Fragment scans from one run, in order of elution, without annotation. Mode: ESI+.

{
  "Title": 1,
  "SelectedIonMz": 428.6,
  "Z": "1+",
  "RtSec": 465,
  "MZ": [303.4,317.5,321.5,335.4,335.5,345.5,363.5,363.5,367.5,377.5,381.5,381.5,395.5,395.6,413.6,413.6],
  "i": [43,52,41,41,64,38,40,72,46,49,48,73,64,100,42,52]
}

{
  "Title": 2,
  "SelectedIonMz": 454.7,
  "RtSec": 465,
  "MZ": [299.4,341.5,359.5,373.5,377.5,387.5,391.6,401.6,405.5,405.6,419.6,419.6,437.6,437.6,437.6,454.6,454.7,454.7],
  "i": [31,35,55,40,38,59,36,43,31,60,100,42,32,92,30,32,50,13]
}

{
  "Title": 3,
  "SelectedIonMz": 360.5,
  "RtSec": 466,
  "MZ": [69.1,81.2,95.2,98.2,98.2,112.2,123.2,140.2,155.3,158.3,172.3,190.3,324.6,342.6,360.6],
  "i": [4,8,41,6,15,11,23,47,30,23,100,34,8,21,86]
}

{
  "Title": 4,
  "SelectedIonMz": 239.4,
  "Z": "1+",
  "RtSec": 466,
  "MZ": [55.1,85.1,95.2,107.2,109.2,119.2,123.2,125.2,133.2,137.2,161.3,165.3,179.2,179.3,207.3,221.3,239.3,239.4],
  "i": [12,76,38,30,33,35,30,37,27,52,50,37,48,100,51,54,88,91]
}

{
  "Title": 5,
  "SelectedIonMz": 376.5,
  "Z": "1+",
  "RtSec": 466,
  "MZ": [211.3,263.4,271.4,299.4,309.4,317.5,322.5,331.5,341.5,345.5,358.5,359.5,376.5,376.5,376.6,376.6,376.7],
  "i": [32,24,26,31,34,27,34,30,25,23,42,37,100,38,30,81,45]
}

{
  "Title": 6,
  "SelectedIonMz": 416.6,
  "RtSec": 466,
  "MZ": [243.3,261.4,289.4,303.4,307.4,321.5,335.5,339.5,349.5,353.5,363.5,367.5,380.5,381.5,399.6,416.6,416.7,416.7],
  "i": [22,27,35,34,31,47,22,33,54,29,21,55,23,77,39,100,17,26]
}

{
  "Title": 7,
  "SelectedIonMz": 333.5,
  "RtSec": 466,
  "MZ": [173.5,213.3,227.3,255.4,255.4,273.4,273.4,285.4,287.4,301.4,302.4,315.5,333.5,333.5,333.6,333.6],
  "i": [13,11,13,12,10,19,11,12,12,100,12,19,20,31,11,17]
}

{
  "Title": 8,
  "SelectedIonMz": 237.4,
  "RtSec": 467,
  "MZ": [81.1,81.2,95.1,95.2,107.2,123.2,131.2,135.2,149.2,151.2,163.2,177.2,177.3,177.3,179.3,219.4,237.3,237.4],
  "i": [16,36,71,36,34,69,33,36,41,47,34,15,82,34,42,100,39,81]
}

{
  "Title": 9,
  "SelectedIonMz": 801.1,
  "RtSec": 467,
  "MZ": [122.1,125.8,161.3,168.2,173.5,196.5,201.6,211.9,238.7,247.4,270.3,350.1,360.6,383.5,433.9,455.7,801.1,801.2],
  "i": [6,6,10,9,100,8,8,9,8,9,9,9,12,9,9,9,11,11]
}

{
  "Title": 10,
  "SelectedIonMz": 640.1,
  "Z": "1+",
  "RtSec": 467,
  "MZ": [86.2,127.2,146.3,155.2,156.2,240.4,259.5,268.4,269.4,381.6,413.7,414.7,494.8,573.8,587.8,591.8,605.8,640.1],
  "i": [28,5,7,60,6,9,10,47,5,6,100,20,9,5,5,4,8,5]
}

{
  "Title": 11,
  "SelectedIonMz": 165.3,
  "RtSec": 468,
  "MZ": [55.1,67.1,79.1,81.2,91.1,93.2,95.1,95.2,105.2,109.2,109.2,119.2,123.2,137.2,147.2,165.3,165.3],
  "i": [8,30,12,19,50,13,10,12,20,8,22,77,12,100,31,53,10]
}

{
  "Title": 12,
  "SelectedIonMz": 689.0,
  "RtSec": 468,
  "MZ": [93.2,95.1,109.2,123.2,146.8,146.8,156.3,163.2,173.5,177.3,181.3,281.2,484.8,502.8,596.0,635.9,658.1,689.0],
  "i": [9,9,8,8,8,10,36,8,12,11,8,8,11,9,8,8,100,24]
}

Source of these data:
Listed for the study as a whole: Synechococcus, environmental samples
Mass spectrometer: Orbitrap ID-X
Extract: PPL solid-phase extraction
Method: Orbitrap ID-X, positive mode, MS2
Study: DOM Interlab-LCMS 2021 - lab13
Keywords: DOM, Interlab study
